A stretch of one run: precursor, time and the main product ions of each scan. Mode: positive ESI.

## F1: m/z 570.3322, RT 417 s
Product m/z	Rel. Int.
570.327	100
371.235	67
70.062	33
101.068	33
402.196	33
415.009	33

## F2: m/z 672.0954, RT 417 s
Product m/z	Rel. Int.
399.048	100
70.061	67
399.012	67
318.016	33
318.029	33
365.974	33
377.036	33

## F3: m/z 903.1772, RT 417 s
Product m/z	Rel. Int.
574.115	100
768.123	33
574.166	33
136.071	11
330.041	11
572.386	11

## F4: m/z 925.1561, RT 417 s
Product m/z	Rel. Int.
596.113	100
596.076	40
596.131	40
790.100	40
768.123	20
907.096	20

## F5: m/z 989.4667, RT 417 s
Product m/z	Rel. Int.
989.481	100
989.353	15
989.610	10
989.795	10
989.128	5
989.738	5

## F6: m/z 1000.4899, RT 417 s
Product m/z	Rel. Int.
1000.492	100
989.433	5
989.455	5

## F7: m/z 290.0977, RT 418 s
Product m/z	Rel. Int.
72.078	100
87.054	100
87.066	50
113.071	50
115.045	50
129.057	50
134.063	50
141.063	50
141.071	50
145.054	50

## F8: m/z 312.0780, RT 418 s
Product m/z	Rel. Int.
110.076	100
111.073	67
157.080	67
156.074	33
267.116	33

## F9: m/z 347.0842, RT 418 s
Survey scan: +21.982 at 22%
Product m/z	Rel. Int.
70.063	100
242.096	100
288.081	100
301.121	100
347.079	100

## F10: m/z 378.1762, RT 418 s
Product m/z	Rel. Int.
134.101	100
200.038	100
223.103	100
223.126	100
275.022	100
321.021	100
110.070	50
167.032	50
167.046	50
201.019	50

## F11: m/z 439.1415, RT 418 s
Product m/z	Rel. Int.
439.144	100
277.092	28
213.122	9
323.177	9

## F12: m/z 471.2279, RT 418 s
Product m/z	Rel. Int.
384.141	100
212.058	50
315.056	50
339.127	50
365.160	50
384.128	50
396.210	50
414.188	50
414.210	50

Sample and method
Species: Homo sapiens
Instrument: ABI Sciex 6600 TripleTOF
Genotype: wild type
Material: Cultured cells
Strain: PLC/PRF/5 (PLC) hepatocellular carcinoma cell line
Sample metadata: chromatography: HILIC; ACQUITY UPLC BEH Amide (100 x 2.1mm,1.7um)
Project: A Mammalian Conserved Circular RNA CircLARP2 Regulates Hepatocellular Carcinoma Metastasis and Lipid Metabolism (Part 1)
